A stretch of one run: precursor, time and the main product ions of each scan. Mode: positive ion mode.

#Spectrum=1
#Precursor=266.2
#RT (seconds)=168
| ProductMz | int |
| :-: | :-: |
| 181.0 | 23 |
| 181.1 | 46 |
| 183.1 | 33 |
| 184.9 | 21 |
| 194.1 | 52 |
| 195.1 | 39 |
| 198.0 | 20 |
| 198.1 | 27 |
| 208.1 | 22 |
| 209.1 | 24 |
| 220.1 | 30 |
| 233.1 | 25 |
| 238.2 | 30 |
| 248.1 | 137 |
| 249.1 | 29 |
| 264.2 | 31 |
| 266.1 | 29 |
| 266.2 | 999 |
$$$$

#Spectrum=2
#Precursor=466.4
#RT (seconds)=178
| ProductMz | int |
| :-: | :-: |
| 157.1 | 75 |
| 227.1 | 94 |
| 295.2 | 100 |
| 303.1 | 75 |
| 319.1 | 86 |
| 337.2 | 214 |
| 338.3 | 86 |
| 374.1 | 84 |
| 378.5 | 83 |
| 412.3 | 999 |
| 413.3 | 233 |
| 414.3 | 112 |
| 430.3 | 461 |
| 431.3 | 165 |
| 448.3 | 250 |
| 449.2 | 75 |
| 466.2 | 94 |
| 466.3 | 174 |
$$$$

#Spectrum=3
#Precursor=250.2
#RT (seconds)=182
| ProductMz | int |
| :-: | :-: |
| 119.1 | 95 |
| 123.1 | 92 |
| 140.5 | 86 |
| 143.1 | 79 |
| 149.0 | 87 |
| 163.0 | 79 |
| 163.1 | 93 |
| 169.0 | 95 |
| 172.1 | 84 |
| 191.2 | 87 |
| 195.0 | 81 |
| 205.6 | 79 |
| 207.1 | 182 |
| 220.1 | 152 |
| 234.1 | 82 |
| 243.6 | 114 |
| 248.1 | 408 |
| 250.2 | 999 |
$$$$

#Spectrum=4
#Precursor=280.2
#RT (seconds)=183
| ProductMz | int |
| :-: | :-: |
| 118.1 | 90 |
| 157.1 | 77 |
| 163.0 | 101 |
| 207.1 | 71 |
| 209.1 | 162 |
| 210.1 | 81 |
| 224.1 | 83 |
| 226.1 | 83 |
| 232.1 | 75 |
| 234.1 | 92 |
| 239.1 | 109 |
| 250.1 | 101 |
| 251.6 | 82 |
| 252.1 | 351 |
| 253.1 | 211 |
| 262.1 | 92 |
| 265.1 | 75 |
| 280.1 | 999 |
$$$$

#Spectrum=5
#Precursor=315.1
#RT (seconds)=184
| ProductMz | int |
| :-: | :-: |
| 108.0 | 79 |
| 142.1 | 109 |
| 148.1 | 90 |
| 189.1 | 76 |
| 197.1 | 91 |
| 214.5 | 93 |
| 221.1 | 96 |
| 243.6 | 86 |
| 250.6 | 86 |
| 255.0 | 93 |
| 260.0 | 81 |
| 260.1 | 90 |
| 268.1 | 83 |
| 272.1 | 83 |
| 277.2 | 76 |
| 278.2 | 91 |
| 313.2 | 107 |
| 315.1 | 999 |
$$$$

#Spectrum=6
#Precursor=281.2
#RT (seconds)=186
| ProductMz | int |
| :-: | :-: |
| 110.6 | 88 |
| 117.2 | 93 |
| 194.1 | 88 |
| 199.0 | 85 |
| 210.1 | 90 |
| 211.1 | 137 |
| 224.1 | 140 |
| 233.1 | 100 |
| 234.1 | 115 |
| 237.1 | 125 |
| 238.1 | 101 |
| 252.1 | 140 |
| 262.1 | 90 |
| 262.1 | 90 |
| 263.1 | 85 |
| 266.1 | 98 |
| 270.6 | 88 |
| 281.1 | 999 |
$$$$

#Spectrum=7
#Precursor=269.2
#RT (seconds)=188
| ProductMz | int |
| :-: | :-: |
| 51.0 | 58 |
| 57.2 | 52 |
| 125.1 | 54 |
| 137.0 | 52 |
| 139.0 | 85 |
| 141.0 | 106 |
| 142.6 | 68 |
| 153.1 | 53 |
| 163.1 | 52 |
| 172.0 | 58 |
| 193.1 | 98 |
| 214.9 | 63 |
| 233.1 | 63 |
| 235.9 | 56 |
| 249.0 | 62 |
| 267.1 | 58 |
| 269.1 | 999 |
| 269.3 | 54 |
$$$$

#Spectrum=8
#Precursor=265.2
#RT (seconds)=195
| ProductMz | int |
| :-: | :-: |
| 54.7 | 30 |
| 101.1 | 41 |
| 107.0 | 29 |
| 129.1 | 34 |
| 130.9 | 32 |
| 142.4 | 33 |
| 157.1 | 33 |
| 161.0 | 31 |
| 191.0 | 34 |
| 197.0 | 31 |
| 199.0 | 45 |
| 203.6 | 30 |
| 224.0 | 34 |
| 240.4 | 34 |
| 247.2 | 35 |
| 263.1 | 124 |
| 263.2 | 30 |
| 265.1 | 999 |
$$$$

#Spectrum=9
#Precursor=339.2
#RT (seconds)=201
| ProductMz | int |
| :-: | :-: |
| 112.7 | 115 |
| 129.7 | 118 |
| 149.1 | 152 |
| 156.1 | 120 |
| 167.1 | 113 |
| 179.1 | 115 |
| 205.1 | 168 |
| 207.1 | 820 |
| 221.1 | 209 |
| 221.1 | 118 |
| 225.0 | 118 |
| 235.1 | 128 |
| 279.1 | 131 |
| 301.2 | 124 |
| 305.2 | 444 |
| 307.2 | 198 |
| 337.1 | 170 |
| 339.2 | 999 |
$$$$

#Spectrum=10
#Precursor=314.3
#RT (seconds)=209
| ProductMz | int |
| :-: | :-: |
| 91.1 | 63 |
| 125.1 | 69 |
| 139.1 | 85 |
| 174.5 | 84 |
| 183.1 | 79 |
| 185.1 | 97 |
| 197.1 | 67 |
| 219.1 | 65 |
| 231.2 | 63 |
| 243.6 | 65 |
| 257.0 | 71 |
| 269.0 | 65 |
| 277.2 | 92 |
| 296.2 | 127 |
| 297.2 | 107 |
| 298.2 | 98 |
| 298.2 | 101 |
| 314.2 | 999 |
$$$$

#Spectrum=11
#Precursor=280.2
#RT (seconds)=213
| ProductMz | int |
| :-: | :-: |
| 94.1 | 100 |
| 101.0 | 87 |
| 111.0 | 100 |
| 122.3 | 100 |
| 161.1 | 87 |
| 167.0 | 85 |
| 171.1 | 98 |
| 200.1 | 105 |
| 210.0 | 103 |
| 211.1 | 137 |
| 218.1 | 90 |
| 236.9 | 129 |
| 237.1 | 235 |
| 262.1 | 98 |
| 277.0 | 90 |
| 280.1 | 999 |
| 280.2 | 161 |
| 280.3 | 134 |
$$$$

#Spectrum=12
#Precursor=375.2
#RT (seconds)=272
| ProductMz | int |
| :-: | :-: |
| 181.1 | 172 |
| 190.1 | 150 |
| 191.1 | 480 |
| 193.1 | 233 |
| 194.1 | 166 |
| 231.1 | 166 |
| 233.1 | 361 |
| 248.1 | 561 |
| 288.2 | 463 |
| 289.1 | 162 |
| 329.2 | 999 |
| 330.2 | 216 |
| 331.2 | 154 |
| 341.2 | 147 |
| 346.2 | 143 |
| 357.2 | 314 |
| 373.2 | 154 |
| 375.2 | 883 |
$$$$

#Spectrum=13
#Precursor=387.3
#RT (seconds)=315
| ProductMz | int |
| :-: | :-: |
| 132.2 | 69 |
| 135.0 | 65 |
| 144.0 | 52 |
| 149.1 | 115 |
| 151.5 | 59 |
| 235.1 | 107 |
| 243.5 | 53 |
| 256.6 | 60 |
| 264.2 | 52 |
| 291.2 | 81 |
| 301.1 | 65 |
| 307.2 | 74 |
| 309.1 | 52 |
| 309.2 | 999 |
| 310.2 | 418 |
| 345.2 | 56 |
| 369.2 | 72 |
| 387.2 | 116 |
$$$$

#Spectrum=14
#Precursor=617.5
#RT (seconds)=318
| ProductMz | int |
| :-: | :-: |
| 69.5 | 37 |
| 71.4 | 35 |
| 104.0 | 61 |
| 188.7 | 38 |
| 215.1 | 40 |
| 217.1 | 117 |
| 229.1 | 57 |
| 246.2 | 45 |
| 297.2 | 38 |
| 309.2 | 136 |
| 313.2 | 81 |
| 315.2 | 44 |
| 331.2 | 999 |
| 332.2 | 199 |
| 333.2 | 117 |
| 334.2 | 40 |
| 403.2 | 43 |
| 617.4 | 40 |
$$$$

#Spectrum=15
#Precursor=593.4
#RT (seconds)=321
| ProductMz | int |
| :-: | :-: |
| 149.1 | 85 |
| 155.1 | 33 |
| 207.1 | 292 |
| 208.1 | 47 |
| 291.2 | 44 |
| 308.2 | 33 |
| 309.2 | 999 |
| 310.2 | 185 |
| 311.2 | 33 |
| 325.2 | 44 |
| 343.2 | 38 |
| 479.3 | 32 |
$$$$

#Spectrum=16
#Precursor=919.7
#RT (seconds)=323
| ProductMz | int |
| :-: | :-: |
| 211.1 | 415 |
| 229.1 | 443 |
| 241.1 | 219 |
| 291.1 | 188 |
| 307.2 | 219 |
| 309.1 | 219 |
| 325.2 | 492 |
| 326.2 | 176 |
| 331.2 | 347 |
| 343.2 | 168 |
| 349.2 | 325 |
| 350.2 | 159 |
| 479.3 | 192 |
| 501.3 | 168 |
| 503.3 | 174 |
| 611.4 | 174 |
| 633.4 | 999 |
| 639.4 | 278 |
$$$$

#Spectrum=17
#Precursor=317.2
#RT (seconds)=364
| ProductMz | int |
| :-: | :-: |
| 64.2 | 60 |
| 73.1 | 56 |
| 107.1 | 60 |
| 129.2 | 57 |
| 171.1 | 100 |
| 181.1 | 55 |
| 184.5 | 52 |
| 193.1 | 53 |
| 196.2 | 59 |
| 201.1 | 49 |
| 201.2 | 50 |
| 221.2 | 62 |
| 232.1 | 56 |
| 249.2 | 79 |
| 264.6 | 55 |
| 315.2 | 51 |
| 317.0 | 50 |
| 317.2 | 999 |
$$$$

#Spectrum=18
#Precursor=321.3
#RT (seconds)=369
| ProductMz | int |
| :-: | :-: |
| 92.5 | 36 |
| 95.2 | 35 |
| 146.1 | 28 |
| 163.1 | 87 |
| 173.1 | 30 |
| 193.3 | 31 |
| 205.2 | 41 |
| 207.1 | 340 |
| 208.1 | 55 |
| 270.5 | 32 |
| 280.9 | 29 |
| 299.9 | 31 |
| 303.2 | 73 |
| 305.2 | 42 |
| 317.6 | 28 |
| 319.2 | 65 |
| 321.2 | 999 |
| 321.3 | 30 |
$$$$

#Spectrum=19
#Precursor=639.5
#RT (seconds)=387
| ProductMz | int |
| :-: | :-: |
| 181.1 | 64 |
| 187.1 | 53 |
| 218.1 | 51 |
| 239.1 | 51 |
| 255.0 | 51 |
| 272.5 | 55 |
| 358.2 | 450 |
| 359.2 | 202 |
| 361.3 | 57 |
| 364.3 | 56 |
| 424.3 | 55 |
| 469.3 | 93 |
| 480.3 | 65 |
| 553.3 | 67 |
| 555.1 | 55 |
| 583.4 | 51 |
| 637.3 | 55 |
| 639.4 | 999 |
$$$$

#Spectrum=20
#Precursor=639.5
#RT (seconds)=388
| ProductMz | int |
| :-: | :-: |
| 171.1 | 47 |
| 209.1 | 56 |
| 215.1 | 56 |
| 240.1 | 64 |
| 251.2 | 67 |
| 292.9 | 59 |
| 294.5 | 49 |
| 322.5 | 62 |
| 336.0 | 50 |
| 358.2 | 210 |
| 359.2 | 177 |
| 360.2 | 45 |
| 362.1 | 45 |
| 407.2 | 46 |
| 437.5 | 48 |
| 565.8 | 46 |
| 595.0 | 56 |
| 639.4 | 999 |
$$$$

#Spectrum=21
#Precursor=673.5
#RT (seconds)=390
| ProductMz | int |
| :-: | :-: |
| 108.2 | 57 |
| 159.0 | 66 |
| 159.1 | 61 |
| 187.1 | 64 |
| 191.1 | 119 |
| 197.0 | 49 |
| 215.1 | 76 |
| 232.1 | 75 |
| 245.1 | 176 |
| 337.2 | 95 |
| 341.2 | 121 |
| 342.2 | 72 |
| 357.2 | 78 |
| 358.2 | 863 |
| 359.2 | 53 |
| 359.2 | 999 |
| 360.2 | 342 |
| 361.2 | 56 |
$$$$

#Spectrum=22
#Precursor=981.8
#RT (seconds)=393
| ProductMz | int |
| :-: | :-: |
| 239.1 | 445 |
| 257.1 | 653 |
| 258.1 | 256 |
| 275.1 | 184 |
| 335.2 | 630 |
| 353.2 | 834 |
| 354.2 | 243 |
| 357.2 | 172 |
| 359.2 | 293 |
| 371.2 | 349 |
| 372.2 | 197 |
| 439.2 | 206 |
| 535.3 | 231 |
| 536.3 | 219 |
| 631.4 | 158 |
| 667.4 | 999 |
| 668.5 | 378 |
| 669.5 | 249 |
$$$$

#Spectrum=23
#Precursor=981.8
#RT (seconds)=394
| ProductMz | int |
| :-: | :-: |
| 225.1 | 217 |
| 239.1 | 840 |
| 257.1 | 762 |
| 275.1 | 246 |
| 335.2 | 837 |
| 336.2 | 147 |
| 353.2 | 830 |
| 354.2 | 211 |
| 359.2 | 419 |
| 371.2 | 420 |
| 372.2 | 151 |
| 439.2 | 372 |
| 535.3 | 507 |
| 536.3 | 226 |
| 667.4 | 999 |
| 668.4 | 495 |
| 669.4 | 162 |
| 673.5 | 325 |
$$$$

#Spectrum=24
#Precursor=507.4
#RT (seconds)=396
| ProductMz | int |
| :-: | :-: |
| 125.2 | 48 |
| 133.1 | 75 |
| 142.6 | 51 |
| 155.1 | 60 |
| 155.1 | 46 |
| 239.1 | 91 |
| 292.0 | 48 |
| 349.4 | 48 |
| 350.2 | 57 |
| 351.0 | 53 |
| 354.1 | 47 |
| 360.9 | 53 |
| 381.2 | 52 |
| 404.5 | 47 |
| 434.6 | 51 |
| 505.2 | 48 |
| 507.2 | 53 |
| 507.3 | 999 |
$$$$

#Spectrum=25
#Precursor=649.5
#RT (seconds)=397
| ProductMz | int |
| :-: | :-: |
| 149.1 | 50 |
| 159.5 | 31 |
| 177.1 | 44 |
| 184.1 | 39 |
| 204.5 | 34 |
| 235.1 | 194 |
| 319.2 | 36 |
| 330.8 | 32 |
| 335.2 | 57 |
| 337.2 | 999 |
| 338.2 | 243 |
| 339.2 | 45 |
| 353.2 | 52 |
| 358.2 | 52 |
| 359.2 | 32 |
| 371.2 | 43 |
| 537.3 | 36 |
| 649.4 | 83 |
$$$$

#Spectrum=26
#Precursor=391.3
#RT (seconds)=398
| ProductMz | int |
| :-: | :-: |
| 143.8 | 80 |
| 151.0 | 77 |
| 183.1 | 68 |
| 211.1 | 110 |
| 229.1 | 68 |
| 235.1 | 70 |
| 239.1 | 68 |
| 241.2 | 94 |
| 247.1 | 73 |
| 280.2 | 71 |
| 306.7 | 83 |
| 346.2 | 89 |
| 351.1 | 71 |
| 363.2 | 70 |
| 370.2 | 117 |
| 371.2 | 71 |
| 389.2 | 68 |
| 391.2 | 999 |
$$$$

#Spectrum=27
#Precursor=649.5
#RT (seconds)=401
| ProductMz | int |
| :-: | :-: |
| 166.1 | 39 |
| 177.1 | 51 |
| 195.1 | 41 |
| 229.1 | 69 |
| 235.1 | 166 |
| 236.1 | 39 |
| 337.2 | 999 |
| 338.2 | 194 |
| 353.2 | 41 |
| 631.4 | 35 |
| 649.4 | 187 |
$$$$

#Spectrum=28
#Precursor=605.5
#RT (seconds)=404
| ProductMz | int |
| :-: | :-: |
| 198.8 | 93 |
| 204.0 | 95 |
| 209.1 | 78 |
| 211.1 | 83 |
| 235.1 | 97 |
| 251.1 | 80 |
| 261.0 | 81 |
| 265.1 | 80 |
| 267.2 | 85 |
| 291.2 | 99 |
| 296.2 | 130 |
| 343.1 | 80 |
| 353.2 | 87 |
| 386.2 | 101 |
| 399.2 | 109 |
| 420.2 | 85 |
| 552.6 | 118 |
| 605.4 | 999 |
$$$$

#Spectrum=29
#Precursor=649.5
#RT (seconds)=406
| ProductMz | int |
| :-: | :-: |
| 177.1 | 47 |
| 195.5 | 32 |
| 207.1 | 476 |
| 229.1 | 40 |
| 235.1 | 50 |
| 319.2 | 44 |
| 334.2 | 31 |
| 335.2 | 73 |
| 335.3 | 53 |
| 337.2 | 999 |
| 338.2 | 278 |
| 354.2 | 41 |
| 358.2 | 35 |
| 359.2 | 52 |
| 371.2 | 34 |
| 507.3 | 46 |
| 649.4 | 35 |
| 649.5 | 33 |
$$$$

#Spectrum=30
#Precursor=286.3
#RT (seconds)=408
| ProductMz | int |
| :-: | :-: |
| 105.1 | 47 |
| 133.4 | 46 |
| 181.0 | 43 |
| 187.1 | 44 |
| 188.9 | 44 |
| 199.1 | 43 |
| 211.1 | 53 |
| 223.0 | 46 |
| 228.0 | 47 |
| 243.1 | 49 |
| 253.1 | 58 |
| 271.6 | 62 |
| 280.6 | 57 |
| 284.1 | 44 |
| 284.2 | 47 |
| 284.3 | 77 |
| 284.3 | 152 |
| 286.3 | 999 |
$$$$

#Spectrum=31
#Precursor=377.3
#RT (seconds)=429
| ProductMz | int |
| :-: | :-: |
| 119.0 | 70 |
| 130.1 | 74 |
| 136.1 | 70 |
| 149.1 | 73 |
| 205.1 | 73 |
| 223.1 | 144 |
| 259.2 | 68 |
| 267.2 | 156 |
| 279.2 | 70 |
| 281.9 | 64 |
| 285.2 | 67 |
| 317.2 | 106 |
| 320.2 | 68 |
| 336.2 | 71 |
| 341.7 | 78 |
| 354.1 | 73 |
| 375.3 | 73 |
| 377.2 | 999 |
$$$$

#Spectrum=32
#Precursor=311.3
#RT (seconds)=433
| ProductMz | int |
| :-: | :-: |
| 95.2 | 84 |
| 131.1 | 70 |
| 135.1 | 104 |
| 137.1 | 70 |
| 171.0 | 76 |
| 191.1 | 69 |
| 193.2 | 70 |
| 224.1 | 71 |
| 228.6 | 66 |
| 243.1 | 71 |
| 250.9 | 81 |
| 251.1 | 66 |
| 253.7 | 69 |
| 259.2 | 81 |
| 277.2 | 73 |
| 288.2 | 79 |
| 288.7 | 69 |
| 311.3 | 999 |
$$$$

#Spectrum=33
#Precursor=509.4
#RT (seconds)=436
| ProductMz | int |
| :-: | :-: |
| 105.1 | 81 |
| 149.1 | 80 |
| 155.1 | 83 |
| 193.1 | 113 |
| 237.2 | 93 |
| 292.2 | 92 |
| 311.2 | 93 |
| 325.1 | 90 |
| 379.3 | 133 |
| 380.3 | 133 |
| 381.1 | 88 |
| 405.7 | 95 |
| 410.9 | 83 |
| 444.9 | 95 |
| 446.3 | 80 |
| 454.3 | 106 |
| 503.3 | 99 |
| 509.3 | 999 |
$$$$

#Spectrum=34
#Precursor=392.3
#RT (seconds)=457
| ProductMz | int |
| :-: | :-: |
| 95.2 | 49 |
| 98.1 | 47 |
| 150.1 | 51 |
| 166.1 | 77 |
| 220.2 | 76 |
| 221.2 | 394 |
| 222.2 | 114 |
| 236.2 | 110 |
| 238.2 | 72 |
| 249.2 | 69 |
| 250.2 | 159 |
| 281.2 | 50 |
| 326.8 | 54 |
| 345.1 | 49 |
| 374.3 | 191 |
| 375.3 | 73 |
| 392.3 | 999 |
| 392.4 | 50 |
$$$$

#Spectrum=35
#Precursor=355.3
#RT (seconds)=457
| ProductMz | int |
| :-: | :-: |
| 101.0 | 102 |
| 102.6 | 72 |
| 123.8 | 69 |
| 136.1 | 69 |
| 143.2 | 85 |
| 177.2 | 72 |
| 193.1 | 69 |
| 205.0 | 91 |
| 211.2 | 132 |
| 220.9 | 75 |
| 224.2 | 144 |
| 226.2 | 73 |
| 242.2 | 75 |
| 266.9 | 70 |
| 285.2 | 78 |
| 325.4 | 70 |
| 339.9 | 73 |
| 355.3 | 999 |
$$$$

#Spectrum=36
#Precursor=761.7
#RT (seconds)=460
| ProductMz | int |
| :-: | :-: |
| 176.1 | 88 |
| 177.1 | 88 |
| 210.8 | 92 |
| 227.0 | 96 |
| 236.2 | 90 |
| 262.2 | 249 |
| 282.1 | 130 |
| 303.1 | 96 |
| 325.3 | 98 |
| 392.3 | 999 |
| 393.3 | 399 |
| 394.3 | 183 |
| 509.4 | 96 |
| 599.7 | 102 |
| 607.8 | 98 |
| 616.4 | 90 |
| 628.8 | 98 |
| 664.8 | 90 |
$$$$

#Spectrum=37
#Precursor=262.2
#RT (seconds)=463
| ProductMz | int |
| :-: | :-: |
| 90.8 | 87 |
| 116.6 | 78 |
| 119.0 | 85 |
| 138.9 | 95 |
| 149.1 | 83 |
| 152.9 | 81 |
| 180.9 | 103 |
| 190.9 | 94 |
| 201.9 | 94 |
| 203.0 | 80 |
| 213.6 | 99 |
| 224.1 | 99 |
| 225.6 | 106 |
| 231.1 | 87 |
| 252.5 | 92 |
| 253.4 | 80 |
| 256.4 | 80 |
| 262.2 | 999 |
$$$$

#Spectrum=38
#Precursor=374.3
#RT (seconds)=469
| ProductMz | int |
| :-: | :-: |
| 141.0 | 45 |
| 143.1 | 37 |
| 145.0 | 38 |
| 148.5 | 35 |
| 251.2 | 35 |
| 252.6 | 38 |
| 257.7 | 32 |
| 268.2 | 33 |
| 271.2 | 35 |
| 273.2 | 102 |
| 274.2 | 31 |
| 276.7 | 35 |
| 293.3 | 32 |
| 303.1 | 44 |
| 303.2 | 31 |
| 351.7 | 35 |
| 372.2 | 38 |
| 374.3 | 999 |
$$$$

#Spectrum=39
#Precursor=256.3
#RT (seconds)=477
| ProductMz | int |
| :-: | :-: |
| 53.0 | 66 |
| 86.1 | 69 |
| 92.0 | 65 |
| 102.1 | 82 |
| 110.1 | 69 |
| 121.0 | 72 |
| 155.9 | 65 |
| 181.1 | 62 |
| 188.1 | 65 |
| 188.4 | 80 |
| 203.1 | 66 |
| 204.1 | 76 |
| 207.2 | 85 |
| 212.1 | 79 |
| 233.0 | 65 |
| 235.0 | 73 |
| 241.0 | 65 |
| 256.3 | 999 |
$$$$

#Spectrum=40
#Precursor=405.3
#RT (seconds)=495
| ProductMz | int |
| :-: | :-: |
| 71.8 | 66 |
| 145.1 | 62 |
| 162.1 | 57 |
| 162.9 | 55 |
| 231.2 | 54 |
| 238.6 | 53 |
| 255.2 | 53 |
| 262.2 | 63 |
| 277.7 | 66 |
| 281.2 | 73 |
| 283.3 | 59 |
| 314.8 | 55 |
| 317.2 | 58 |
| 331.5 | 65 |
| 357.2 | 62 |
| 367.2 | 62 |
| 405.1 | 67 |
| 405.3 | 999 |
$$$$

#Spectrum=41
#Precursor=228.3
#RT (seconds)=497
| ProductMz | int |
| :-: | :-: |
| 53.2 | 70 |
| 64.0 | 66 |
| 74.3 | 66 |
| 100.9 | 66 |
| 121.0 | 71 |
| 128.9 | 157 |
| 131.0 | 64 |
| 134.9 | 71 |
| 144.0 | 62 |
| 147.1 | 78 |
| 148.0 | 60 |
| 179.1 | 80 |
| 185.1 | 59 |
| 185.6 | 57 |
| 205.0 | 67 |
| 214.6 | 76 |
| 226.0 | 70 |
| 228.2 | 999 |
$$$$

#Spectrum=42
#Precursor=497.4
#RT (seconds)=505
| ProductMz | int |
| :-: | :-: |
| 185.0 | 90 |
| 210.6 | 67 |
| 226.9 | 117 |
| 281.2 | 71 |
| 294.9 | 64 |
| 329.8 | 92 |
| 350.9 | 67 |
| 361.0 | 68 |
| 365.3 | 67 |
| 396.4 | 64 |
| 429.8 | 95 |
| 483.1 | 71 |
| 494.6 | 650 |
| 495.6 | 646 |
| 495.6 | 105 |
| 497.4 | 999 |
| 497.6 | 63 |
| 497.8 | 112 |
$$$$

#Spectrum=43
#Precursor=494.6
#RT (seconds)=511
| ProductMz | int |
| :-: | :-: |
| 159.0 | 65 |
| 171.0 | 74 |
| 220.0 | 62 |
| 226.9 | 64 |
| 251.2 | 61 |
| 285.2 | 65 |
| 288.9 | 207 |
| 303.1 | 58 |
| 308.2 | 68 |
| 327.1 | 81 |
| 362.9 | 84 |
| 381.3 | 72 |
| 419.7 | 77 |
| 423.2 | 65 |
| 448.2 | 64 |
| 455.3 | 61 |
| 465.5 | 61 |
| 494.6 | 999 |
$$$$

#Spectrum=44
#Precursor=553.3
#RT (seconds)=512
| ProductMz | int |
| :-: | :-: |
| 129.0 | 59 |
| 157.1 | 62 |
| 159.0 | 56 |
| 219.1 | 80 |
| 227.0 | 106 |
| 265.2 | 65 |
| 299.3 | 62 |
| 316.3 | 65 |
| 357.1 | 62 |
| 375.1 | 56 |
| 424.9 | 74 |
| 437.2 | 67 |
| 458.1 | 59 |
| 465.8 | 61 |
| 497.8 | 68 |
| 551.4 | 71 |
| 551.4 | 61 |
| 553.3 | 999 |
$$$$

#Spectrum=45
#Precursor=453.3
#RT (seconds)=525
| ProductMz | int |
| :-: | :-: |
| 107.1 | 112 |
| 132.6 | 107 |
| 155.1 | 105 |
| 161.1 | 73 |
| 226.9 | 95 |
| 230.1 | 75 |
| 282.3 | 94 |
| 311.8 | 75 |
| 326.1 | 77 |
| 355.2 | 73 |
| 368.0 | 97 |
| 371.2 | 68 |
| 382.2 | 75 |
| 387.8 | 72 |
| 411.3 | 68 |
| 430.9 | 81 |
| 450.6 | 72 |
| 453.3 | 999 |
$$$$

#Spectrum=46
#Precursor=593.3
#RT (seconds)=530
| ProductMz | int |
| :-: | :-: |
| 159.0 | 105 |
| 282.9 | 85 |
| 345.2 | 89 |
| 400.0 | 101 |
| 434.2 | 122 |
| 461.2 | 107 |
| 462.2 | 93 |
| 477.2 | 126 |
| 479.3 | 83 |
| 489.2 | 109 |
| 533.3 | 434 |
| 534.3 | 111 |
| 535.2 | 83 |
| 547.2 | 111 |
| 562.3 | 103 |
| 565.2 | 105 |
| 566.2 | 87 |
| 593.3 | 999 |
$$$$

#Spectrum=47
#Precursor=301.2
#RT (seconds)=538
| ProductMz | int |
| :-: | :-: |
| 53.5 | 63 |
| 74.0 | 57 |
| 111.1 | 70 |
| 127.1 | 57 |
| 127.2 | 58 |
| 136.0 | 59 |
| 140.1 | 52 |
| 183.9 | 52 |
| 216.9 | 55 |
| 227.9 | 53 |
| 234.8 | 61 |
| 240.2 | 203 |
| 257.2 | 101 |
| 258.2 | 175 |
| 259.3 | 101 |
| 276.3 | 106 |
| 294.5 | 55 |
| 301.2 | 999 |
$$$$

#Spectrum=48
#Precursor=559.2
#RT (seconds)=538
| ProductMz | int |
| :-: | :-: |
| 123.9 | 35 |
| 161.8 | 56 |
| 193.2 | 47 |
| 217.4 | 59 |
| 219.1 | 38 |
| 301.0 | 47 |
| 301.2 | 999 |
| 301.3 | 45 |
| 302.2 | 236 |
| 303.2 | 119 |
| 312.2 | 43 |
| 407.8 | 42 |
| 461.3 | 47 |
| 493.2 | 36 |
| 519.2 | 38 |
| 557.4 | 37 |
| 559.4 | 115 |
| 559.4 | 58 |
$$$$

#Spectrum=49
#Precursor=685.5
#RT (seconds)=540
| ProductMz | int |
| :-: | :-: |
| 133.0 | 26 |
| 222.5 | 34 |
| 269.0 | 27 |
| 285.2 | 32 |
| 301.2 | 39 |
| 407.2 | 26 |
| 418.3 | 26 |
| 450.4 | 26 |
| 533.5 | 33 |
| 560.5 | 29 |
| 577.3 | 28 |
| 627.5 | 26 |
| 658.9 | 29 |
| 659.3 | 35 |
| 669.4 | 27 |
| 683.5 | 27 |
| 685.4 | 999 |
| 685.6 | 29 |
$$$$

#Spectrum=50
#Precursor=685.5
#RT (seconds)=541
| ProductMz | int |
| :-: | :-: |
| 157.1 | 19 |
| 244.1 | 22 |
| 289.3 | 20 |
| 301.2 | 25 |
| 389.2 | 22 |
| 456.3 | 19 |
| 510.3 | 22 |
| 524.8 | 22 |
| 558.7 | 20 |
| 563.3 | 26 |
| 617.9 | 21 |
| 641.4 | 39 |
| 665.4 | 19 |
| 683.3 | 20 |
| 683.8 | 19 |
| 685.4 | 999 |
| 685.6 | 26 |
| 685.6 | 32 |
$$$$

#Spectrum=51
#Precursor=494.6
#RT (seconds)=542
| ProductMz | int |
| :-: | :-: |
| 69.1 | 26 |
| 122.9 | 28 |
| 193.1 | 25 |
| 227.0 | 25 |
| 258.2 | 31 |
| 270.3 | 41 |
| 289.9 | 28 |
| 414.9 | 28 |
| 431.8 | 31 |
| 445.8 | 28 |
| 481.7 | 26 |
| 482.4 | 28 |
| 484.1 | 32 |
| 485.7 | 32 |
| 487.4 | 28 |
| 492.3 | 26 |
| 492.5 | 27 |
| 494.6 | 999 |
$$$$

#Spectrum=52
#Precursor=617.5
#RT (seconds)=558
| ProductMz | int |
| :-: | :-: |
| 227.0 | 73 |
| 247.1 | 100 |
| 250.4 | 69 |
| 258.1 | 71 |
| 263.2 | 89 |
| 299.2 | 87 |
| 318.9 | 71 |
| 321.2 | 67 |
| 366.5 | 77 |
| 402.3 | 89 |
| 481.2 | 75 |
| 506.4 | 81 |
| 571.5 | 77 |
| 578.6 | 69 |
| 614.4 | 77 |
| 615.4 | 73 |
| 617.4 | 54 |
| 617.5 | 999 |
$$$$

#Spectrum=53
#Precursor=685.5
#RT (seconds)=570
| ProductMz | int |
| :-: | :-: |
| 144.0 | 35 |
| 159.0 | 30 |
| 199.1 | 39 |
| 226.9 | 35 |
| 232.9 | 30 |
| 273.1 | 41 |
| 314.1 | 36 |
| 378.9 | 32 |
| 451.8 | 34 |
| 594.3 | 32 |
| 595.4 | 37 |
| 662.0 | 36 |
| 683.4 | 35 |
| 683.9 | 37 |
| 684.0 | 31 |
| 685.2 | 41 |
| 685.4 | 999 |
| 685.6 | 35 |
$$$$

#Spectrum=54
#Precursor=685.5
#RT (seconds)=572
| ProductMz | int |
| :-: | :-: |
| 72.5 | 48 |
| 159.0 | 50 |
| 226.9 | 114 |
| 277.2 | 35 |
| 325.0 | 40 |
| 353.3 | 63 |
| 439.9 | 36 |
| 482.8 | 37 |
| 487.3 | 36 |
| 524.8 | 38 |
| 526.8 | 38 |
| 552.3 | 35 |
| 598.4 | 35 |
| 638.1 | 36 |
| 671.7 | 39 |
| 685.4 | 999 |
| 685.7 | 36 |
| 685.8 | 45 |
$$$$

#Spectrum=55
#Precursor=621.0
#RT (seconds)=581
| ProductMz | int |
| :-: | :-: |
| 135.1 | 209 |
| 166.1 | 254 |
| 184.9 | 254 |
| 226.9 | 220 |
| 346.8 | 203 |
| 382.3 | 203 |
| 420.9 | 265 |
| 425.3 | 226 |
| 446.3 | 237 |
| 481.3 | 215 |
| 482.9 | 203 |
| 490.4 | 203 |
| 525.6 | 237 |
| 562.8 | 299 |
| 617.9 | 198 |
| 618.4 | 226 |
| 618.9 | 231 |
| 620.9 | 999 |
$$$$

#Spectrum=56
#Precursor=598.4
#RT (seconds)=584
| ProductMz | int |
| :-: | :-: |
| 159.0 | 88 |
| 226.9 | 64 |
| 287.2 | 73 |
| 314.3 | 64 |
| 322.9 | 77 |
| 326.9 | 72 |
| 399.8 | 51 |
| 420.8 | 64 |
| 483.8 | 88 |
| 506.6 | 95 |
| 515.0 | 77 |
| 562.4 | 75 |
| 595.6 | 72 |
| 595.9 | 79 |
| 596.4 | 88 |
| 596.9 | 70 |
| 598.4 | 999 |
| 598.5 | 169 |
$$$$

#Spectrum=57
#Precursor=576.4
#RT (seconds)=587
| ProductMz | int |
| :-: | :-: |
| 159.0 | 66 |
| 185.9 | 83 |
| 226.9 | 64 |
| 282.9 | 69 |
| 364.9 | 75 |
| 399.9 | 64 |
| 443.9 | 77 |
| 507.8 | 62 |
| 540.3 | 114 |
| 544.1 | 67 |
| 551.3 | 75 |
| 557.5 | 69 |
| 572.0 | 62 |
| 573.6 | 64 |
| 574.4 | 139 |
| 574.5 | 99 |
| 576.4 | 999 |
| 576.5 | 112 |
$$$$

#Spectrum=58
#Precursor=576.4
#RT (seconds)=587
| ProductMz | int |
| :-: | :-: |
| 64.2 | 92 |
| 155.1 | 68 |
| 177.1 | 93 |
| 227.0 | 115 |
| 286.8 | 65 |
| 306.9 | 101 |
| 313.1 | 60 |
| 362.9 | 84 |
| 389.3 | 59 |
| 441.3 | 68 |
| 442.9 | 60 |
| 542.3 | 71 |
| 565.4 | 60 |
| 573.4 | 97 |
| 573.9 | 57 |
| 576.4 | 999 |
| 576.5 | 57 |
| 576.8 | 71 |
$$$$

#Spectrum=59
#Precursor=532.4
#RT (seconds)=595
| ProductMz | int |
| :-: | :-: |
| 45.3 | 56 |
| 152.6 | 54 |
| 176.0 | 57 |
| 210.1 | 66 |
| 227.0 | 115 |
| 243.2 | 58 |
| 265.1 | 52 |
| 277.1 | 55 |
| 394.9 | 53 |
| 434.3 | 52 |
| 453.8 | 117 |
| 498.9 | 53 |
| 521.9 | 93 |
| 529.4 | 92 |
| 530.3 | 65 |
| 530.4 | 65 |
| 530.9 | 56 |
| 532.4 | 999 |
$$$$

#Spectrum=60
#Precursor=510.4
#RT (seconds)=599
| ProductMz | int |
| :-: | :-: |
| 166.1 | 44 |
| 226.9 | 61 |
| 276.2 | 52 |
| 306.9 | 52 |
| 308.9 | 72 |
| 309.9 | 49 |
| 324.2 | 45 |
| 346.3 | 44 |
| 412.9 | 43 |
| 442.9 | 49 |
| 443.3 | 45 |
| 467.1 | 46 |
| 499.9 | 74 |
| 500.9 | 53 |
| 502.5 | 54 |
| 508.4 | 55 |
| 508.6 | 203 |
| 510.3 | 999 |
$$$$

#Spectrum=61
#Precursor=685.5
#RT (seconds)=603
| ProductMz | int |
| :-: | :-: |
| 227.0 | 108 |
| 273.1 | 34 |
| 294.9 | 34 |
| 298.9 | 32 |
| 302.7 | 30 |
| 329.2 | 52 |
| 380.3 | 32 |
| 465.2 | 30 |
| 483.0 | 31 |
| 583.7 | 35 |
| 595.2 | 31 |
| 609.4 | 30 |
| 614.1 | 33 |
| 626.5 | 30 |
| 637.7 | 31 |
| 664.5 | 37 |
| 670.5 | 34 |
| 685.4 | 999 |
$$$$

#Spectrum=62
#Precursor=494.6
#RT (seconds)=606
| ProductMz | int |
| :-: | :-: |
| 226.9 | 26 |
| 243.3 | 9 |
| 270.1 | 10 |
| 270.3 | 13 |
| 288.9 | 17 |
| 294.0 | 10 |
| 331.1 | 11 |
| 362.9 | 12 |
| 378.7 | 9 |
| 382.8 | 10 |
| 451.4 | 10 |
| 451.8 | 11 |
| 453.3 | 12 |
| 475.2 | 10 |
| 492.6 | 15 |
| 494.2 | 9 |
| 494.6 | 999 |
| 494.6 | 12 |
$$$$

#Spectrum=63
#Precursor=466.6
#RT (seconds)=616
| ProductMz | int |
| :-: | :-: |
| 191.1 | 15 |
| 202.1 | 17 |
| 214.3 | 18 |
| 226.9 | 22 |
| 231.5 | 15 |
| 240.7 | 18 |
| 365.6 | 17 |
| 395.6 | 20 |
| 397.9 | 16 |
| 399.2 | 18 |
| 431.3 | 17 |
| 433.2 | 17 |
| 445.7 | 17 |
| 455.7 | 22 |
| 466.2 | 16 |
| 466.3 | 43 |
| 466.5 | 999 |
| 466.8 | 51 |
$$$$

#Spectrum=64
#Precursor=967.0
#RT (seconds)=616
| ProductMz | int |
| :-: | :-: |
| 159.0 | 81 |
| 226.9 | 304 |
| 228.0 | 74 |
| 270.3 | 79 |
| 288.9 | 95 |
| 295.0 | 89 |
| 320.9 | 77 |
| 362.9 | 74 |
| 493.6 | 99 |
| 494.6 | 999 |
| 495.3 | 118 |
| 495.6 | 295 |
| 496.3 | 79 |
| 496.6 | 74 |
| 566.8 | 76 |
| 691.4 | 84 |
| 901.2 | 74 |
| 966.7 | 74 |
$$$$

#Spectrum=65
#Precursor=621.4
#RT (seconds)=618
| ProductMz | int |
| :-: | :-: |
| 162.9 | 153 |
| 191.9 | 142 |
| 216.9 | 148 |
| 235.1 | 176 |
| 420.9 | 142 |
| 460.2 | 145 |
| 461.2 | 204 |
| 488.3 | 236 |
| 492.2 | 176 |
| 529.4 | 156 |
| 533.3 | 199 |
| 561.3 | 667 |
| 562.3 | 389 |
| 563.3 | 185 |
| 575.3 | 145 |
| 593.3 | 150 |
| 619.4 | 167 |
| 621.3 | 999 |
$$$$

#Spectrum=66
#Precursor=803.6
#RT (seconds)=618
| ProductMz | int |
| :-: | :-: |
| 137.1 | 80 |
| 146.1 | 96 |
| 159.0 | 146 |
| 159.0 | 105 |
| 181.1 | 87 |
| 227.0 | 270 |
| 301.1 | 110 |
| 302.1 | 77 |
| 323.5 | 75 |
| 352.8 | 77 |
| 413.3 | 999 |
| 414.3 | 214 |
| 422.9 | 75 |
| 430.9 | 108 |
| 498.9 | 115 |
| 566.9 | 78 |
| 717.3 | 113 |
| 801.1 | 77 |
$$$$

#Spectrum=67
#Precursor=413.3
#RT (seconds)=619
| ProductMz | int |
| :-: | :-: |
| 107.0 | 37 |
| 109.1 | 41 |
| 154.8 | 45 |
| 171.0 | 39 |
| 175.1 | 47 |
| 227.0 | 38 |
| 252.9 | 45 |
| 271.2 | 37 |
| 276.9 | 44 |
| 301.1 | 84 |
| 381.2 | 56 |
| 397.3 | 42 |
| 404.0 | 49 |
| 410.5 | 122 |
| 411.4 | 42 |
| 413.2 | 37 |
| 413.3 | 999 |
| 413.3 | 84 |
$$$$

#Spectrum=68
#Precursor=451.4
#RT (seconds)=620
| ProductMz | int |
| :-: | :-: |
| 137.1 | 66 |
| 186.9 | 59 |
| 260.0 | 66 |
| 265.1 | 64 |
| 277.4 | 52 |
| 314.8 | 52 |
| 317.9 | 62 |
| 337.3 | 77 |
| 347.2 | 56 |
| 369.2 | 53 |
| 371.2 | 52 |
| 407.3 | 62 |
| 413.3 | 97 |
| 414.3 | 113 |
| 429.2 | 56 |
| 449.3 | 66 |
| 449.4 | 56 |
| 451.4 | 999 |
$$$$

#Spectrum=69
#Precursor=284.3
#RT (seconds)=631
| ProductMz | int |
| :-: | :-: |
| 70.6 | 40 |
| 90.9 | 46 |
| 91.5 | 42 |
| 98.1 | 33 |
| 121.0 | 44 |
| 126.3 | 32 |
| 127.3 | 42 |
| 129.0 | 37 |
| 150.2 | 46 |
| 154.3 | 34 |
| 162.5 | 50 |
| 215.1 | 38 |
| 215.9 | 41 |
| 240.9 | 33 |
| 247.2 | 33 |
| 267.1 | 36 |
| 284.3 | 999 |
| 284.5 | 33 |
$$$$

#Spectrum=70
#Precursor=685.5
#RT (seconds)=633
| ProductMz | int |
| :-: | :-: |
| 159.0 | 70 |
| 180.9 | 77 |
| 220.7 | 64 |
| 226.9 | 99 |
| 343.2 | 68 |
| 402.0 | 62 |
| 410.9 | 74 |
| 570.9 | 68 |
| 606.8 | 77 |
| 620.8 | 62 |
| 637.7 | 71 |
| 655.5 | 62 |
| 681.5 | 138 |
| 682.5 | 105 |
| 683.4 | 122 |
| 683.5 | 62 |
| 685.2 | 107 |
| 685.4 | 999 |
$$$$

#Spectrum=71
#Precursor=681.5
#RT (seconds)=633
| ProductMz | int |
| :-: | :-: |
| 97.5 | 223 |
| 159.0 | 209 |
| 226.9 | 306 |
| 295.0 | 209 |
| 341.0 | 262 |
| 374.9 | 276 |
| 388.8 | 209 |
| 438.3 | 204 |
| 457.9 | 199 |
| 534.3 | 223 |
| 536.2 | 199 |
| 593.4 | 257 |
| 593.8 | 213 |
| 603.3 | 218 |
| 615.5 | 213 |
| 620.8 | 204 |
| 647.5 | 213 |
| 681.5 | 999 |
$$$$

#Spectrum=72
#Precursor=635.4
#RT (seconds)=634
| ProductMz | int |
| :-: | :-: |
| 159.0 | 29 |
| 227.0 | 202 |
| 362.9 | 116 |
| 430.9 | 76 |
| 460.2 | 38 |
| 461.2 | 50 |
| 498.9 | 51 |
| 533.2 | 46 |
| 534.3 | 31 |
| 561.3 | 351 |
| 562.3 | 146 |
| 563.3 | 123 |
| 564.3 | 44 |
| 589.3 | 37 |
| 607.3 | 29 |
| 633.4 | 42 |
| 635.3 | 999 |
| 635.4 | 32 |
$$$$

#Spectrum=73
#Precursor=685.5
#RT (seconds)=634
| ProductMz | int |
| :-: | :-: |
| 111.6 | 73 |
| 159.0 | 79 |
| 200.9 | 96 |
| 210.9 | 70 |
| 226.9 | 161 |
| 275.2 | 79 |
| 277.2 | 70 |
| 297.9 | 82 |
| 299.9 | 73 |
| 347.3 | 93 |
| 553.3 | 72 |
| 584.4 | 107 |
| 593.4 | 72 |
| 598.9 | 79 |
| 614.4 | 75 |
| 650.4 | 72 |
| 669.2 | 75 |
| 685.4 | 999 |
$$$$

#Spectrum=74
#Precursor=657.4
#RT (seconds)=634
| ProductMz | int |
| :-: | :-: |
| 87.1 | 82 |
| 227.0 | 85 |
| 306.9 | 125 |
| 320.9 | 122 |
| 328.9 | 84 |
| 456.8 | 125 |
| 469.2 | 77 |
| 484.2 | 125 |
| 523.9 | 75 |
| 524.8 | 82 |
| 576.7 | 84 |
| 586.3 | 75 |
| 592.8 | 114 |
| 621.4 | 84 |
| 631.7 | 77 |
| 634.3 | 80 |
| 657.3 | 999 |
| 657.7 | 79 |
$$$$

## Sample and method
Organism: Cyanobacteria
Instrument: maXis
Preparation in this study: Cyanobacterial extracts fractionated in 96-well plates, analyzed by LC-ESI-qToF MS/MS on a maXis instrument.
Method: LC-ESI-qToF MS/MS, maXis
Title: Cyanobacteria
